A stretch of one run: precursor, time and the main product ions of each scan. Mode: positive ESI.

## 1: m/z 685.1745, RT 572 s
- Large: 117.096	133.090	175.137
- Medium: 87.050	99.085	115.081	157.126	177.116	233.178	361.223	447.293	491.318	682.781	683.444

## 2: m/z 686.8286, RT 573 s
- Large: 117.095	133.090	175.137
- Medium: 87.050	89.065	99.085	115.080	157.127	177.114	233.178	447.292	505.337	683.440	685.215

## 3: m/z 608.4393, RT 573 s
- Large: 117.095	175.137	389.252	447.294	505.338	563.378
- Medium: 87.049	99.086	157.127	233.178	371.244	391.231	605.066	605.400

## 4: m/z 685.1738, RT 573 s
- Large: 115.080	117.096	133.091	175.138	233.178	505.334	682.778	683.113	683.442
- Medium: 87.050	99.086	157.127	447.293	621.420

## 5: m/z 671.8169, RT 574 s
- Large: 117.095	133.091	157.127	175.138
- Medium: 89.065	99.085	115.080	177.117	233.177	419.266	477.303	668.773	669.110	669.433

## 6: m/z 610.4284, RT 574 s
- Large: 117.096	175.137	389.254	447.295	505.338	563.377
- Medium: 87.049	133.089	313.200	410.259	449.272	468.302	507.319	565.361

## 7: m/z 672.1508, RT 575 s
- Large: 87.049	117.096	133.090	175.138
- Medium: 99.086	115.080	157.126	177.117	233.178	447.294	477.305	621.412	669.111	669.437

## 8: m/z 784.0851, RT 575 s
- Large: 117.096	175.137	389.253	447.294	505.335	563.379	621.423	679.461	780.849	781.183	781.517
- Medium: 233.178	737.505	781.854

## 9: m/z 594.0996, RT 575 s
- Large: 117.096	389.252	447.294	505.338	563.379	579.371
- Medium: 99.085	175.137	313.202	347.205	405.250	446.289	463.289	521.336

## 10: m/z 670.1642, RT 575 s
- Large: 117.096	175.138	389.252	447.291	668.104	668.438
- Medium: 99.086	115.080	133.090	157.127	177.116	233.178	505.330	563.374

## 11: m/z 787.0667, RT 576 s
- Large: 117.096	175.137	389.254	447.295	505.337	563.378	621.418	679.459
- Medium: 157.109	186.128	233.179	331.212	737.505	785.529

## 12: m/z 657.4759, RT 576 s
- Large: 117.095	133.090
- Medium: 87.049	99.086	115.081	157.127	175.138	177.115	233.177	389.255	447.294	505.332	621.416	654.435

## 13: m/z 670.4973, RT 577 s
- Large: 117.096	175.136	447.294	505.332	563.376	668.107	668.438	668.776
- Medium: 133.091	157.127	233.178	389.250	621.418	639.395

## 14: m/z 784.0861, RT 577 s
- Large: 117.096	175.137	389.252	447.295	505.337	563.378	621.418	679.462	780.849	781.185	781.515
- Medium: 186.128	233.178	737.503

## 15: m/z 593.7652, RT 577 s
- Large: 117.095	175.137	389.252	447.294	505.333
- Medium: 133.088	233.179	347.206	405.245	446.286	521.331	563.375	579.370	591.387

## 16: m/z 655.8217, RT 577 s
- Large: 117.096	175.137	389.254	447.293	653.421	653.765	654.099
- Medium: 99.085	115.079	157.127	233.179	433.279	505.333	563.373

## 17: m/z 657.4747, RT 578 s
- Large: 117.096	175.137	389.254	447.294
- Medium: 89.065	99.085	115.080	133.091	157.127	233.178	505.338	563.376	621.421	653.410

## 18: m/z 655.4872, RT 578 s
- Large: 117.096	175.137	389.251	447.296	505.334	563.375	653.424	653.766
- Medium: 99.085	115.080	133.090	233.178	483.305	621.420

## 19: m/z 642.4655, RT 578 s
- Large: 99.086	117.096	157.127	175.136	389.253	447.292	505.336	639.168	639.420
- Medium: 115.081	133.090	233.180	621.415	639.671

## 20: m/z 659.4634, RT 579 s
- Large: 117.097	175.137	389.253	447.296	505.336	563.378	621.420
- Medium: 133.090	233.180	363.201	425.264	454.282	512.326	653.410

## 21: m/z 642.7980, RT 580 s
- Large: 117.095	157.128	175.137	389.255	447.296	505.337
- Medium: 87.049	99.086	133.090	233.179	563.377	609.385	621.419	639.420

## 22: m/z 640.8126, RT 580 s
- Large: 117.096	133.091	175.137	389.254	447.296	505.336	563.378	639.166
- Medium: 99.085	157.127	233.176	621.419	637.681	638.757

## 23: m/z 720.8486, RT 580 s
- Large: 99.085	117.096	175.137
- Medium: 87.050	89.064	115.081	133.090	157.126	177.116	233.177	623.396	637.416	717.473	717.807

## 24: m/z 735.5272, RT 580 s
- Large: 117.096	175.137	732.150
- Medium: 99.086	115.080	133.090	157.127	233.179	389.251	447.295	505.334	621.420	731.815	732.490

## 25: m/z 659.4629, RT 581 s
- Large: 117.095	175.138	389.254	447.295	505.337	563.378	621.420
- Medium: 115.080	363.204	425.265	454.285	512.330	595.368	653.406

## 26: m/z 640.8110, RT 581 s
- Large: 117.096	175.137	389.255	447.296	505.335	563.378	621.420	639.087
- Medium: 233.179	377.217	403.250	609.384	637.683	638.754

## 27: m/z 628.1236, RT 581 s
- Large: 117.095	175.137	389.254	447.296
- Medium: 89.065	157.126	233.179	449.272	505.332	507.316	563.375	565.361	621.421	623.400

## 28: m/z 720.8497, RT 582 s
- Large: 117.096	133.091	175.137
- Medium: 87.050	89.066	99.085	115.081	144.082	157.127	177.117	233.179	447.294	717.138	717.474

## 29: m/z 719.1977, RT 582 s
- Large: 117.095	133.091	175.137	716.803	717.140	717.472
- Medium: 99.086	115.080	144.082	157.126	177.116	233.178	505.334	563.375

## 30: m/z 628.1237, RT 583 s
- Large: 117.096	175.137	389.254	447.296	505.335	563.377	621.417
- Medium: 115.080	157.128	233.178	391.233	449.272	565.359	623.400

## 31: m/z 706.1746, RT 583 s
- Large: 117.095	133.090	175.137
- Medium: 89.065	99.085	115.080	157.127	177.116	233.176	419.263	447.291	505.334	702.797	703.126

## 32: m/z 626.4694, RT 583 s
- Large: 117.096	175.136	389.254	447.296	505.337	563.378	621.419	624.408
- Medium: 115.081	157.128	391.233	623.400	624.077	624.748

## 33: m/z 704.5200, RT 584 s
- Large: 117.096	175.136	702.126	702.465	702.798
- Medium: 87.050	99.086	115.081	133.090	177.115	233.180	447.295	505.334	621.415

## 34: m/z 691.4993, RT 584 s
- Large: 99.086	117.095	175.137
- Medium: 87.049	89.065	115.080	133.090	157.126	177.115	233.179	361.222	688.125	688.458	688.793

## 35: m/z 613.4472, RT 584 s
- Large: 117.096	175.137	389.253	447.294	505.336	563.378
- Medium: 87.050	99.086	157.127	233.178	446.288	463.291	521.329	579.372

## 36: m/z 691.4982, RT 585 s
- Large: 117.096	157.126	175.137
- Medium: 89.065	99.086	115.081	133.090	233.178	405.248	419.265	447.292	505.336	688.124	688.459

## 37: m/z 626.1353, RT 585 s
- Large: 117.096	389.255	447.295	505.337	624.077	624.413
- Medium: 157.127	175.137	391.234	449.274	563.377	565.358	621.417	623.405

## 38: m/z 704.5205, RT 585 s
- Large: 117.096	175.137	702.127	702.462	702.799
- Medium: 87.050	133.091	157.126	389.251	447.293	505.335	563.376	621.422	679.464

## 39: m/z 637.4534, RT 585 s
- Large: 117.096	175.137	389.254	447.297	505.336	563.374	621.416
- Medium: 115.081	157.126	331.211	371.240	424.260	438.291	614.746

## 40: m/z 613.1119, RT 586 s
- Large: 117.096	389.253	447.295	463.291	505.337	563.379	579.373
- Medium: 175.137	313.202	331.211	347.208	405.251	446.288	521.333

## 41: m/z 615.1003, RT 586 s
- Large: 117.096	389.253	447.296	505.338	563.378
- Medium: 99.087	175.136	233.179	347.207	405.249	417.268	446.288	463.287	579.375

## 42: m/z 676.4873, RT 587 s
- Large: 117.096	175.137
- Medium: 99.086	115.081	133.091	157.128	233.179	389.256	447.295	563.374	673.447	674.117	674.207	674.458

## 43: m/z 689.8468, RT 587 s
- Large: 117.096	175.136	447.289	505.333	687.452	687.787	688.121
- Medium: 99.085	115.081	157.127	233.179	389.248	563.376	621.414

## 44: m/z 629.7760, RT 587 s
- Large: 117.095	175.137	389.254	447.297	563.376	621.421
- Medium: 115.080	157.108	233.179	410.260	505.333	507.318	623.400	626.671

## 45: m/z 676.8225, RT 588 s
- Large: 117.096	175.137
- Medium: 99.086	115.080	133.090	157.127	233.179	389.251	447.294	505.338	563.378	621.419	673.451	673.780

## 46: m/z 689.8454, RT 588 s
- Large: 117.096	175.137	447.292	621.417	687.450	687.788	688.125
- Medium: 133.091	157.126	349.185	389.250	505.332	563.373	679.458

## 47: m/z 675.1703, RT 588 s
- Large: 117.096	175.137	447.295	505.335	672.779
- Medium: 115.080	133.090	157.127	233.178	389.253	563.379	621.417	673.118	673.449

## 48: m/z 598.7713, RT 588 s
- Large: 117.096	175.137	389.254	447.293	563.378
- Medium: 313.201	361.226	419.262	424.277	453.297	477.307	505.337	535.345	593.390

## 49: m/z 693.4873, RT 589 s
- Large: 117.096	175.137	389.246	447.292	505.331	563.372	621.418
- Medium: 157.127	233.178	349.187	418.258	476.300	639.396	679.465

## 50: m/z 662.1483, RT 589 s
- Large: 117.095	157.126	175.138
- Medium: 87.050	99.085	115.080	133.090	233.178	389.251	419.264	447.296	505.337	563.378	621.421

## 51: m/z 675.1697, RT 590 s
- Large: 117.095	175.137	389.253	447.295	505.336	563.378	672.776	673.111	673.447
- Medium: 115.080	133.091	157.127	233.178	621.421

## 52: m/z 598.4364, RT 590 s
- Large: 117.095	389.253	419.264	447.294	477.304	505.335	563.375
- Medium: 175.137	313.201	361.223	424.275	482.314	535.346	593.390

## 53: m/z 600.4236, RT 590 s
- Large: 117.096	361.221	389.252	447.294	505.339	535.344	563.374
- Medium: 175.137	331.212	419.262	424.277	477.305	482.319	593.390

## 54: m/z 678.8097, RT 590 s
- Large: 117.096	175.136	389.253	447.294	505.335	563.379	621.418
- Medium: 157.127	233.177	363.203	396.243	454.284	483.308	653.410

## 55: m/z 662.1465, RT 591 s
- Large: 117.096	175.137	389.254	447.295	505.336	563.378
- Medium: 99.086	115.081	133.091	157.126	233.178	490.313	493.302	621.422

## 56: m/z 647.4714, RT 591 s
- Large: 117.096	175.137	447.293	505.336
- Medium: 115.080	157.126	233.179	389.254	419.265	433.277	477.307	563.378	621.419	644.434

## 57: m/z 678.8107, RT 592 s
- Large: 117.096	175.136	389.254	447.294	505.335	563.375	621.421
- Medium: 157.127	363.202	409.269	454.283	483.306	512.328	653.406

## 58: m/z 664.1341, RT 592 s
- Large: 117.096	175.137	389.252	447.293	505.336	563.375	621.420
- Medium: 133.091	157.126	233.178	377.216	403.251	432.274	461.293

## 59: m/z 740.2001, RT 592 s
- Large: 99.085	117.095	133.091	175.137
- Medium: 87.049	115.081	157.126	177.116	233.178	447.291	709.473	736.488	736.823	737.151

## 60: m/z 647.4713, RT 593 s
- Large: 117.096	175.137	389.253	447.294	505.338	563.378	621.418
- Medium: 87.049	157.127	233.177	391.232	449.274	468.301	623.401

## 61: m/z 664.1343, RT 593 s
- Large: 117.096	175.138	389.255	447.296	505.335	563.380	621.422
- Medium: 157.127	377.217	403.252	409.271	432.272	461.293	490.313

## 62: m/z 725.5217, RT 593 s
- Large: 117.096	175.137
- Medium: 87.050	89.065	99.086	115.080	133.090	157.127	233.178	477.306	579.376	722.150	722.479	722.812

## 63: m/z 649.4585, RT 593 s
- Large: 117.096	175.137	389.252	409.269	447.295	468.302	505.335	563.379	621.421
- Medium: 157.126	410.259	439.281	449.273	623.400

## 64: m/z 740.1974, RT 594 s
- Large: 117.096	175.137	736.486	736.820	737.155
- Medium: 99.087	115.080	133.090	157.126	233.178	389.253	505.334	679.462	737.499

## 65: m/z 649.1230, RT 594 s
- Large: 117.095	175.137	389.252	447.295	505.335	563.379	621.420
- Medium: 391.231	410.261	439.280	449.274	468.301	565.359	623.400

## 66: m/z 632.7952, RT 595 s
- Large: 117.096	157.126	175.138	389.251	405.247	447.294	505.336	563.376	579.373	621.419
- Medium: 99.085	233.178	313.202	521.333

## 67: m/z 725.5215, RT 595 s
- Large: 117.096	133.092	175.137	233.178	722.144
- Medium: 99.085	115.080	157.125	177.117	447.297	505.332	621.414	721.811	722.484

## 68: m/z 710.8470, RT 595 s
- Large: 89.065	115.080	117.096	133.090	157.126	175.138	707.469	707.807
- Medium: 87.049	99.085	177.117	233.177	667.430	681.446

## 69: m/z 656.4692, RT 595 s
- Large: 117.096	175.137	389.253	447.296	505.337	563.379	634.431
- Medium: 99.086	115.080	133.090	157.128	233.179	621.420	634.093

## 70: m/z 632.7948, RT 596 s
- Large: 117.096	175.137	389.253	447.294	463.289	505.336	563.380	621.417
- Medium: 115.080	157.126	233.178	405.247	521.330	579.372

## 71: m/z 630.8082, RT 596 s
- Large: 117.096	175.137	389.253	447.295	505.335	563.376	621.418
- Medium: 133.090	347.206	388.246	405.248	417.266	463.289	579.372

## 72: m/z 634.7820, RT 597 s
- Large: 117.096	175.137	388.244	389.252	446.285	447.293	505.335	563.381	621.420
- Medium: 233.178	313.202	417.268	463.289	579.375

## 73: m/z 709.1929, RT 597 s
- Large: 117.096	175.137	505.336	706.803	707.133	707.472
- Medium: 115.080	133.090	157.127	233.178	389.249	447.291	563.374	621.414

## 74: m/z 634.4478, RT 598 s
- Large: 117.096	389.253	447.294	505.336	563.377	621.417
- Medium: 175.137	313.202	405.247	409.268	417.266	446.288	463.291	504.328

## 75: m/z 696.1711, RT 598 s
- Large: 117.096	175.137
- Medium: 99.085	115.081	133.092	157.127	177.116	233.177	389.254	447.293	505.335	679.460	692.798	693.131

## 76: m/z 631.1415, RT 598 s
- Large: 117.096	175.136	389.253	405.248	447.295	505.335	563.378	621.417
- Medium: 233.178	313.201	417.268	463.289	521.329	629.084

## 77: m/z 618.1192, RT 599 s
- Large: 117.096	175.137	389.253	419.264	447.295	477.304	505.337	563.378	593.386
- Medium: 233.177	361.223	453.293	482.316	535.346

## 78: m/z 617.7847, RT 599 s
- Large: 117.096	175.137	389.254	419.264	447.295	505.337	563.380	593.389
- Medium: 313.201	409.271	424.274	477.305	482.317	535.346

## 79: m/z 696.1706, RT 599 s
- Large: 117.096	157.127	175.137	447.296	505.336
- Medium: 99.086	133.090	233.178	389.255	563.378	621.418	679.463	692.797	693.129

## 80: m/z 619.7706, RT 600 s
- Large: 117.096	389.254	419.264	447.296	505.336	563.378
- Medium: 175.136	313.202	361.222	395.255	424.275	477.307	482.314	593.388

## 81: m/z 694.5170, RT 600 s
- Large: 117.096	175.137	447.293	505.337	692.124	692.457	692.791
- Medium: 99.086	157.127	233.177	389.254	563.379	621.422	679.458

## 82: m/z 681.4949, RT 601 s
- Large: 117.096	175.137	447.294	505.337	621.419	679.458
- Medium: 87.050	99.086	133.090	157.127	233.179	389.252	563.376	667.424

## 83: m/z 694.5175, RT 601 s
- Large: 117.096	175.136	447.294	692.124	692.460	692.795
- Medium: 133.089	157.127	233.178	389.254	505.338	563.378	621.420	679.462

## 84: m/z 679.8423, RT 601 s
- Large: 117.096	175.137	389.254	447.295	505.338	677.450	677.783	678.117
- Medium: 99.086	115.081	133.091	233.178	563.377	621.419

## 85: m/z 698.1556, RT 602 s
- Large: 117.095	175.138	389.254	447.295	505.338	563.378	621.421	679.462
- Medium: 133.091	157.128	363.201	396.244	425.267	653.408

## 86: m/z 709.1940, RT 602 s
- Large: 706.800	707.135	707.469
- Medium: 117.095	175.136	389.244	447.290	476.299	505.333	563.372	621.422	639.397	679.460	683.128

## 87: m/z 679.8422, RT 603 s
- Large: 117.096	175.137	389.254	447.295	505.333	677.452	677.783	678.119
- Medium: 99.085	157.127	403.252	563.378	621.421	667.424

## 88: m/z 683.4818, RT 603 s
- Large: 117.096	157.127	175.137	389.252	447.294	461.292	490.314	505.338	519.334	563.377	621.421	679.460
- Medium: 403.251	432.272

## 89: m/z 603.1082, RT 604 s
- Large: 117.095	175.136	375.240	389.254	433.282	447.296	491.321	505.336	549.365	563.380
- Medium: 313.201	371.247	431.281	460.308

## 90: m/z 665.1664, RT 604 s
- Large: 117.096	175.137	389.254	447.294	505.337	563.379	621.420	663.441
- Medium: 115.080	157.126	233.178	623.397	662.774	663.108

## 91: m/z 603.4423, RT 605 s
- Large: 117.096	389.254	433.280	447.295	491.319	505.334	549.363	563.376
- Medium: 175.137	233.181	375.238	402.261	431.283	460.300

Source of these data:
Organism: Mus musculus
Acquired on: impact
Sample: material: feces; treatment: uninfected control; extract: 50% methanol; time: day 49 post-infection; latitude and longitude as deposited: 32.84 N, 117.26 W; health: healthy; method: LC-MS C18 positive ESI, maXis Impact; infection phase: post
